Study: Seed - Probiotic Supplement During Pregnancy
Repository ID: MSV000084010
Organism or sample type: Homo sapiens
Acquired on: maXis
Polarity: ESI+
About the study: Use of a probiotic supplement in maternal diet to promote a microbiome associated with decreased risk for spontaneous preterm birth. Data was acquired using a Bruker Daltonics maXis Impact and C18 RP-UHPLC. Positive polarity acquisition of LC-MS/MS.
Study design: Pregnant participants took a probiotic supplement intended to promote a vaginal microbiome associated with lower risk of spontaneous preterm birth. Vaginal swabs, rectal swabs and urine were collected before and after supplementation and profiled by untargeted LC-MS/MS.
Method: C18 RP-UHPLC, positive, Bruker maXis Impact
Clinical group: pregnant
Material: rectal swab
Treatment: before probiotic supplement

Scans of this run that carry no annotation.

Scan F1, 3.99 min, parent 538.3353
> [73.030,8]
> [89.060,24]
> [102.071,6]
> [124.082,8]
> [133.086,11]
> [153.091,5]
> [177.116,5]
> [196.088,5]
> [221.138,5]
> [233.082,9]
> [241.079,7]
> [247.095,5]
> [249.150,19]
> [253.181,5]
> [259.091,6]
> [271.102,5]
> [277.105,14]
> [283.154,8]
> [285.163,5]
> [293.172,11]
> [305.185,6]
> [309.138,5]
> [309.174,8]
> [310.175,7]
> [311.186,100]
> [312.190,15]
> [325.204,8]
> [329.134,6]
> [337.103,9]
> [338.107,6]
> [361.197,6]
> [520.297,5]
> [523.259,5]
> [535.299,11]
> [535.340,11]
> [536.308,16]

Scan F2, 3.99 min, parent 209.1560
> [67.054,2]
> [71.049,2]
> [77.039,10]
> [81.070,2]
> [84.962,3]
> [91.055,12]
> [93.070,4]
> [99.044,3]
> [99.080,2]
> [105.034,100]
> [105.070,6]
> [106.038,4]
> [109.066,7]
> [109.103,5]
> [111.084,2]
> [119.087,2]
> [121.029,4]
> [133.103,6]
> [149.025,2]
> [149.061,41]
> [150.064,5]
> [153.091,3]
> [173.135,3]
> [197.014,3]
> [207.190,4]

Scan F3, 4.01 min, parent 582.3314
> [89.061,1]
> [133.088,2]
> [144.078,1]
> [166.091,1]
> [177.113,1]
> [221.138,1]
> [337.111,1]
> [579.323,2]
> [579.827,2]
> [580.329,1]
> [582.332,100]

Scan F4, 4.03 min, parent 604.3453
> [89.060,2]
> [133.088,1]
> [144.079,1]
> [166.092,1]
> [177.115,2]
> [188.105,1]
> [601.339,1]
> [601.836,1]
> [602.344,1]
> [604.345,100]

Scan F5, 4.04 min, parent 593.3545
> [89.060,58]
> [90.063,11]
> [124.082,7]
> [133.087,100]
> [134.089,9]
> [144.078,37]
> [146.093,7]
> [166.092,18]
> [177.114,60]
> [178.119,6]
> [181.053,7]
> [199.099,8]
> [221.142,18]
> [277.147,13]
> [279.159,10]
> [287.155,7]
> [303.145,6]
> [331.174,8]
> [335.187,7]
> [337.108,10]
> [349.198,8]
> [365.143,6]
> [375.211,8]
> [385.189,6]
> [421.158,9]
> [481.277,6]
> [589.820,6]
> [590.326,16]
> [591.321,17]

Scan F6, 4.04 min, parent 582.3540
> [73.030,13]
> [89.061,64]
> [102.069,25]
> [124.082,14]
> [133.086,100]
> [144.072,7]
> [146.096,7]
> [155.101,10]
> [177.113,23]
> [180.104,8]
> [181.053,7]
> [225.081,8]
> [233.081,8]
> [243.094,14]
> [261.103,8]
> [267.162,10]
> [277.149,9]
> [279.160,7]
> [295.095,7]
> [303.135,9]
> [335.183,8]
> [337.112,24]
> [349.154,7]
> [349.203,8]
> [365.143,9]
> [371.118,38]
> [372.118,9]
> [393.199,7]
> [411.205,10]
> [441.177,8]
> [558.027,7]
> [562.306,8]
> [579.304,11]
> [579.351,24]
> [580.314,10]
> [580.367,28]

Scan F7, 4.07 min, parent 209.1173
> [77.039,17]
> [91.055,6]
> [93.070,3]
> [94.064,3]
> [95.050,4]
> [99.045,4]
> [105.034,100]
> [105.070,8]
> [106.037,8]
> [107.081,3]
> [109.066,4]
> [115.051,3]
> [119.086,5]
> [121.076,3]
> [121.099,4]
> [133.103,7]
> [135.114,4]
> [137.096,9]
> [149.061,51]
> [150.067,4]
> [151.114,3]
> [175.060,3]

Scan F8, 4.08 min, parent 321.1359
> [105.035,6]
> [105.071,2]
> [109.078,4]
> [119.085,2]
> [120.082,3]
> [124.113,2]
> [130.068,2]
> [134.100,2]
> [147.119,2]
> [159.118,3]
> [175.043,4]
> [179.003,4]
> [186.127,2]
> [191.154,2]
> [192.079,2]
> [192.139,2]
> [206.156,3]
> [220.133,2]
> [232.173,2]
> [245.107,3]
> [275.065,8]
> [287.171,2]
> [288.199,2]
> [302.222,3]
> [304.231,11]
> [305.184,4]
> [305.227,6]
> [306.211,3]
> [307.242,3]
> [319.158,2]
> [319.215,4]
> [321.136,100]

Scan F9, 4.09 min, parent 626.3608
> [89.060,7]
> [102.069,3]
> [124.082,2]
> [133.087,14]
> [144.079,2]
> [155.101,3]
> [177.114,4]
> [311.191,3]
> [393.976,2]
> [414.990,3]
> [456.997,2]
> [478.997,3]
> [541.019,10]
> [542.021,3]
> [559.029,3]
> [622.040,3]
> [623.042,100]
> [623.344,3]
> [624.045,27]
> [626.360,70]

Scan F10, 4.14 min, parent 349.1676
> [95.087,7]
> [105.035,5]
> [105.071,6]
> [119.088,7]
> [120.082,5]
> [121.069,9]
> [121.105,6]
> [153.092,7]
> [154.124,6]
> [181.134,6]
> [185.080,5]
> [190.126,6]
> [199.125,5]
> [207.101,5]
> [208.135,7]
> [225.161,5]
> [242.114,5]
> [249.155,7]
> [276.167,7]
> [289.151,5]
> [295.133,6]
> [315.230,6]
> [329.230,8]
> [331.186,7]
> [333.216,8]
> [347.150,11]
> [347.186,15]
> [347.236,8]
> [349.168,100]

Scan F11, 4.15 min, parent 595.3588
> [108.081,3]
> [126.090,3]
> [139.040,4]
> [149.058,4]
> [150.092,3]
> [151.039,22]
> [166.089,8]
> [168.104,17]
> [169.109,5]
> [180.105,11]
> [249.149,4]
> [250.149,3]
> [267.159,4]
> [293.191,11]
> [303.093,26]
> [304.094,6]
> [305.187,4]
> [337.109,4]
> [345.130,4]
> [345.188,59]
> [346.188,18]
> [347.180,3]
> [365.136,5]
> [367.217,6]
> [369.232,3]
> [385.197,3]
> [407.065,3]
> [470.188,3]
> [470.272,100]
> [471.275,32]
> [472.274,5]
> [525.300,3]
> [592.328,4]
> [593.271,6]
> [593.344,15]
> [595.360,76]

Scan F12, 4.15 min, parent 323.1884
> [105.072,10]
> [145.065,12]
> [145.105,6]
> [159.083,5]
> [160.992,7]
> [164.113,7]
> [168.104,5]
> [179.157,6]
> [194.121,6]
> [195.144,5]
> [215.024,6]
> [220.131,6]
> [221.118,15]
> [233.168,5]
> [249.149,14]
> [261.200,6]
> [267.101,6]
> [276.199,5]
> [279.213,12]
> [280.210,5]
> [303.251,6]
> [305.181,16]
> [305.227,8]
> [307.209,8]
> [307.241,7]
> [321.135,5]
> [321.172,24]
> [323.188,100]

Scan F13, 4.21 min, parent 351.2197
> [105.073,1]
> [110.097,1]
> [131.085,1]
> [141.092,1]
> [147.065,1]
> [153.092,1]
> [160.991,1]
> [163.122,2]
> [164.072,1]
> [165.139,1]
> [169.103,1]
> [182.088,1]
> [182.131,4]
> [183.132,1]
> [193.122,1]
> [204.144,1]
> [205.157,1]
> [207.103,1]
> [229.112,1]
> [237.167,1]
> [291.215,1]
> [293.225,1]
> [294.173,1]
> [305.140,1]
> [313.222,1]
> [332.224,1]
> [333.217,2]
> [333.263,1]
> [334.260,1]
> [335.238,4]
> [335.285,2]
> [336.240,1]
> [349.166,12]
> [349.205,6]
> [351.219,100]

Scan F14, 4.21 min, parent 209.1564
> [77.039,13]
> [81.070,3]
> [84.961,4]
> [91.052,3]
> [93.071,10]
> [95.050,5]
> [99.043,4]
> [105.034,100]
> [105.070,5]
> [106.038,3]
> [106.073,3]
> [107.086,5]
> [109.073,5]
> [109.100,2]
> [131.090,3]
> [133.105,2]
> [135.085,3]
> [139.117,4]
> [149.062,39]
> [151.115,7]
> [166.146,6]

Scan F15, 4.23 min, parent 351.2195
> [182.132,4]
> [261.113,1]
> [290.212,1]
> [318.209,1]
> [333.210,4]
> [334.245,2]
> [335.230,1]
> [336.221,4]
> [337.226,1]
> [349.167,35]
> [349.254,1]
> [351.219,100]

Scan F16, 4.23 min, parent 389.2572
> [111.082,2]
> [125.097,2]
> [143.085,2]
> [148.084,1]
> [155.107,2]
> [163.087,2]
> [173.093,2]
> [181.051,2]
> [198.083,1]
> [205.136,2]
> [217.085,18]
> [219.119,2]
> [229.074,1]
> [232.115,2]
> [233.072,3]
> [235.096,4]
> [247.092,2]
> [256.169,2]
> [265.158,2]
> [267.067,2]
> [267.140,2]
> [273.184,1]
> [275.179,2]
> [331.222,2]
> [333.201,1]
> [369.258,1]
> [371.230,5]
> [372.241,1]
> [387.182,3]
> [387.239,5]
> [389.257,100]

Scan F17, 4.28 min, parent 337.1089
> [320.192,2]
> [321.257,6]
> [335.187,100]
> [337.108,8]

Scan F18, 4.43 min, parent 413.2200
> [105.033,50]
> [121.068,32]
> [126.131,29]
> [149.062,28]
> [149.098,49]
> [162.130,31]
> [164.126,28]
> [172.139,38]
> [178.087,31]
> [179.111,28]
> [181.051,30]
> [190.158,34]
> [191.034,29]
> [198.108,39]
> [204.969,31]
> [214.143,28]
> [220.134,33]
> [240.165,31]
> [259.104,37]
> [302.148,49]
> [323.198,29]
> [351.148,34]
> [351.195,28]
> [351.274,32]
> [376.297,29]
> [393.240,36]
> [393.309,51]
> [394.258,41]
> [394.315,30]
> [395.193,33]
> [397.154,32]
> [398.255,33]
> [410.266,51]
> [411.159,31]
> [411.242,96]
> [411.285,100]

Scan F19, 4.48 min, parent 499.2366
> [142.126,2]
> [172.132,4]
> [214.144,7]
> [233.080,8]
> [236.189,2]
> [259.096,4]
> [261.112,100]
> [262.116,12]
> [263.127,3]
> [265.144,4]
> [291.122,4]
> [291.164,2]
> [293.175,7]
> [293.222,3]
> [439.193,2]
> [479.346,4]
> [480.292,2]
> [496.347,4]
> [497.243,3]
> [497.280,3]
> [497.325,9]
> [497.363,17]
> [499.230,2]

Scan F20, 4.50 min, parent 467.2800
> [119.086,3]
> [121.041,4]
> [125.096,6]
> [133.064,3]
> [139.051,28]
> [140.053,3]
> [147.078,3]
> [149.058,5]
> [165.129,3]
> [193.122,12]
> [211.137,7]
> [213.074,4]
> [227.128,5]
> [233.081,34]
> [239.153,4]
> [251.127,10]
> [261.112,100]
> [262.117,7]
> [264.141,4]
> [267.168,4]
> [281.104,7]
> [291.163,3]
> [299.122,4]
> [305.200,3]
> [325.175,3]
> [351.180,5]
> [367.139,4]
> [385.152,9]
> [447.247,3]
> [447.327,4]
> [448.267,4]
> [449.269,5]
> [450.278,3]
> [464.298,4]
> [465.285,20]
> [467.276,25]

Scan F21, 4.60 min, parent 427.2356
> [105.033,17]
> [105.071,7]
> [107.088,9]
> [123.082,10]
> [125.096,10]
> [128.145,13]
> [130.084,6]
> [142.161,9]
> [149.098,7]
> [160.993,18]
> [161.996,7]
> [163.077,20]
> [173.049,6]
> [179.003,18]
> [183.110,8]
> [197.016,10]
> [211.096,17]
> [212.100,6]
> [224.201,11]
> [227.130,7]
> [239.129,18]
> [240.203,9]
> [258.098,7]
> [259.105,12]
> [261.106,12]
> [267.125,9]
> [277.080,19]
> [278.082,9]
> [288.197,6]
> [295.095,12]
> [313.098,9]
> [407.291,8]
> [409.278,11]
> [425.261,13]
> [425.303,15]
> [427.235,100]

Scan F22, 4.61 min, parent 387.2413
> [105.034,61]
> [106.039,4]
> [117.090,6]
> [132.976,4]
> [136.970,4]
> [150.985,4]
> [163.076,30]
> [164.080,4]
> [182.975,13]
> [189.021,3]
> [191.016,18]
> [194.976,7]
> [196.957,7]
> [200.986,6]
> [204.971,9]
> [205.017,4]
> [207.033,5]
> [209.025,11]
> [212.985,12]
> [215.027,3]
> [235.007,79]
> [236.012,13]
> [241.014,3]
> [251.001,8]
> [253.019,100]
> [254.023,19]
> [265.196,7]
> [266.089,23]
> [267.088,5]
> [271.030,8]
> [293.047,66]
> [294.052,9]
> [295.050,6]
> [311.060,82]
> [312.067,10]
> [313.059,5]

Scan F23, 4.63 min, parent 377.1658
> [105.034,37]
> [112.991,4]
> [115.007,4]
> [136.066,7]
> [145.071,13]
> [154.076,3]
> [155.041,3]
> [160.992,88]
> [161.996,4]
> [163.077,3]
> [171.033,5]
> [173.049,14]
> [179.002,74]
> [180.006,8]
> [189.045,7]
> [191.061,21]
> [197.014,59]
> [197.084,30]
> [198.017,4]
> [206.088,14]
> [207.057,4]
> [209.071,8]
> [215.024,34]
> [219.035,5]
> [231.092,3]
> [237.046,4]
> [258.103,100]
> [259.108,6]
> [277.077,45]
> [278.080,6]
> [289.134,4]
> [295.088,63]
> [296.093,5]
> [313.099,16]
> [314.101,3]
> [375.216,3]

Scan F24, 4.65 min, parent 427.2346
> [93.071,3]
> [97.102,2]
> [105.034,3]
> [121.065,4]
> [125.095,2]
> [137.061,2]
> [139.041,2]
> [147.120,3]
> [163.077,4]
> [215.021,3]
> [227.127,3]
> [240.167,2]
> [247.085,2]
> [249.059,2]
> [261.113,3]
> [263.132,3]
> [267.071,2]
> [273.052,2]
> [290.212,2]
> [306.240,4]
> [369.208,2]
> [379.269,3]
> [380.257,2]
> [381.284,2]
> [391.294,2]
> [407.296,2]
> [408.288,2]
> [409.304,4]
> [410.322,3]
> [424.288,3]
> [425.121,3]
> [425.221,10]
> [425.252,9]
> [425.302,8]
> [425.344,3]
> [427.234,100]

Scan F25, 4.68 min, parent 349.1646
> [85.104,2]
> [91.052,3]
> [93.071,3]
> [97.102,2]
> [121.099,2]
> [133.102,2]
> [155.107,3]
> [163.078,2]
> [179.007,2]
> [190.088,2]
> [211.061,2]
> [229.073,2]
> [233.081,10]
> [233.195,2]
> [234.078,2]
> [248.203,2]
> [293.210,2]
> [301.189,2]
> [307.240,3]
> [317.255,2]
> [331.194,2]
> [332.261,2]
> [333.254,3]
> [335.270,2]
> [347.155,3]
> [347.184,4]
> [349.165,100]

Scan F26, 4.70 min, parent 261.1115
> [151.067,4]
> [160.993,4]
> [164.070,8]
> [165.070,4]
> [166.078,4]
> [181.102,12]
> [208.137,4]
> [259.095,25]
> [261.111,100]

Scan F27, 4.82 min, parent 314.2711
> [81.070,2]
> [105.033,10]
> [107.084,3]
> [109.102,3]
> [121.100,3]
> [147.115,3]
> [149.060,19]
> [150.067,2]
> [152.062,10]
> [153.070,30]
> [154.075,2]
> [154.123,4]
> [181.065,12]
> [209.061,100]
> [210.064,14]
> [227.061,4]
> [245.072,3]
> [253.086,30]
> [254.092,5]
> [278.250,3]
> [296.260,7]
> [301.133,4]
> [314.267,5]

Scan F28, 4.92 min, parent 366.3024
> [70.066,7]
> [95.089,6]
> [105.070,6]
> [106.030,4]
> [107.090,4]
> [125.096,5]
> [128.140,10]
> [138.052,5]
> [178.998,7]
> [181.052,5]
> [194.194,4]
> [199.065,10]
> [200.067,4]
> [215.022,4]
> [217.074,5]
> [223.191,6]
> [235.089,6]
> [247.084,5]
> [252.128,4]
> [303.246,9]
> [321.253,14]
> [322.256,5]
> [332.186,9]
> [336.256,4]
> [347.271,5]
> [348.288,4]
> [349.193,4]
> [349.284,8]
> [350.195,7]
> [350.253,5]
> [350.287,4]
> [364.216,8]
> [366.302,100]

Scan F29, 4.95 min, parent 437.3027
> [93.070,3]
> [105.033,3]
> [109.101,3]
> [119.083,4]
> [123.055,27]
> [127.110,3]
> [139.051,3]
> [141.066,27]
> [142.070,3]
> [143.084,4]
> [143.108,3]
> [147.081,3]
> [147.117,3]
> [149.061,3]
> [158.118,3]
> [159.113,3]
> [163.078,3]
> [227.127,4]
> [233.077,6]
> [235.097,3]
> [247.134,6]
> [349.291,3]
> [373.208,3]
> [392.181,3]
> [403.301,3]
> [417.264,5]
> [417.317,3]
> [419.291,18]
> [420.300,7]
> [421.258,3]
> [421.312,7]
> [434.265,4]
> [434.326,10]
> [435.274,74]
> [435.327,8]
> [437.303,100]

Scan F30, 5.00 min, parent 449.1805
> [121.038,1]
> [133.101,1]
> [135.116,1]
> [139.050,2]
> [140.108,1]
> [142.161,1]
> [147.117,1]
> [158.117,2]
> [233.079,5]
> [248.236,1]
> [257.098,1]
> [271.205,2]
> [327.141,1]
> [333.096,31]
> [334.099,6]
> [335.097,1]
> [446.297,1]
> [447.240,1]
> [447.281,2]
> [449.180,100]

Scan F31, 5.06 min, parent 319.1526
> [105.036,5]
> [106.036,3]
> [125.022,4]
> [131.086,3]
> [133.101,3]
> [159.089,3]
> [160.992,4]
> [171.030,3]
> [197.115,25]
> [198.124,2]
> [277.263,3]
> [305.261,5]
> [317.206,5]
> [319.153,100]

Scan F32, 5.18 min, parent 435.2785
> [81.069,1]
> [93.069,1]
> [95.083,1]
> [99.079,1]
> [105.036,1]
> [107.085,2]
> [109.065,1]
> [113.094,2]
> [121.040,12]
> [121.101,2]
> [123.053,1]
> [125.096,1]
> [133.101,1]
> [137.045,2]
> [139.049,50]
> [139.112,2]
> [140.053,4]
> [145.103,2]
> [149.063,1]
> [153.062,2]
> [207.050,1]
> [233.080,2]
> [261.109,1]
> [333.205,2]
> [391.308,1]
> [415.252,1]
> [416.267,1]
> [417.265,5]
> [418.225,1]
> [418.282,2]
> [419.233,1]
> [419.290,4]
> [419.332,2]
> [432.325,2]
> [433.259,14]
> [435.275,100]

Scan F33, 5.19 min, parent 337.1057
> [95.085,4]
> [105.030,4]
> [110.059,7]
> [131.049,5]
> [135.083,4]
> [137.108,4]
> [145.016,5]
> [145.052,4]
> [168.137,14]
> [222.113,3]
> [291.278,3]
> [317.209,13]
> [317.261,4]
> [319.275,26]
> [320.276,6]
> [321.281,5]
> [335.091,9]
> [335.183,28]
> [335.219,100]
> [335.269,7]
> [337.105,27]

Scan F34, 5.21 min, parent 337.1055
> [109.068,5]
> [145.100,4]
> [149.057,6]
> [160.991,6]
> [166.121,15]
> [175.150,4]
> [224.158,4]
> [225.204,5]
> [275.253,6]
> [290.269,3]
> [291.280,5]
> [293.225,4]
> [303.240,5]
> [318.257,3]
> [319.274,48]
> [320.277,12]
> [321.281,4]
> [334.273,4]
> [335.182,100]
> [335.218,53]
> [335.272,21]
> [337.102,21]

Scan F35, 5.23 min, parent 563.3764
> [121.103,1]
> [127.113,1]
> [261.110,2]
> [287.123,1]
> [323.184,1]
> [337.110,1]
> [337.203,1]
> [363.217,1]
> [385.318,1]
> [445.256,1]
> [447.271,1]
> [505.313,1]
> [544.356,1]
> [560.344,1]
> [561.345,9]
> [563.377,100]

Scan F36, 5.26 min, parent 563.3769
> [131.084,2]
> [137.044,1]
> [155.108,2]
> [161.136,1]
> [163.075,3]
> [165.087,2]
> [180.107,1]
> [195.098,1]
> [261.112,8]
> [262.114,1]
> [294.208,1]
> [321.165,1]
> [323.184,6]
> [324.187,2]
> [337.102,1]
> [351.181,1]
> [353.194,1]
> [367.180,1]
> [371.222,2]
> [381.281,1]
> [394.284,1]
> [447.266,2]
> [475.303,1]
> [503.289,3]
> [505.315,3]
> [542.372,1]
> [545.341,2]
> [548.359,1]
> [560.325,3]
> [561.247,2]
> [561.343,22]
> [563.376,100]

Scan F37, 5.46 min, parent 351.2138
> [95.083,7]
> [105.031,8]
> [137.092,4]
> [139.050,22]
> [149.056,5]
> [160.992,4]
> [166.122,15]
> [197.014,4]
> [200.064,4]
> [249.147,7]
> [262.216,4]
> [263.084,4]
> [277.227,10]
> [290.210,9]
> [291.193,29]
> [292.197,11]
> [308.222,7]
> [317.259,5]
> [333.208,4]
> [333.286,12]
> [335.299,4]
> [349.172,4]
> [349.239,15]
> [349.291,7]
> [351.216,100]

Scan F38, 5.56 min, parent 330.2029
> [149.057,18]
> [330.203,100]

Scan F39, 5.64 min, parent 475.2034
> [105.033,22]
> [133.099,8]
> [139.109,10]
> [149.021,41]
> [149.058,21]
> [161.035,56]
> [162.037,8]
> [163.075,100]
> [164.078,15]
> [179.044,11]
> [211.142,12]
> [223.094,22]
> [233.075,17]
> [250.143,8]
> [257.098,37]
> [261.108,20]
> [263.119,11]
> [273.150,8]
> [275.121,9]
> [290.211,9]
> [295.114,11]
> [295.145,20]
> [299.105,11]
> [308.216,8]
> [355.170,87]
> [356.171,20]
> [359.122,20]
> [361.124,60]
> [362.126,10]
> [415.185,93]
> [416.187,11]
> [419.139,11]
> [472.313,10]
> [473.292,26]
> [473.335,37]
> [475.207,84]

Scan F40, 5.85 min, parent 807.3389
> [117.067,1]
> [119.083,1]
> [131.082,1]
> [143.083,1]
> [155.082,1]
> [157.099,1]
> [167.084,1]
> [181.100,1]
> [187.110,1]
> [193.100,1]
> [195.116,1]
> [207.115,1]
> [221.132,1]
> [305.188,6]
> [306.191,2]
> [311.125,2]
> [365.213,4]
> [366.217,2]
> [383.222,1]
> [447.212,2]
> [453.184,1]
> [507.231,3]
> [508.234,1]
> [523.320,1]
> [567.256,3]
> [568.259,1]
> [627.283,6]
> [628.286,2]
> [687.296,14]
> [688.304,5]
> [689.303,2]
> [747.319,33]
> [748.322,14]
> [749.324,3]
> [805.339,1]
> [807.339,100]
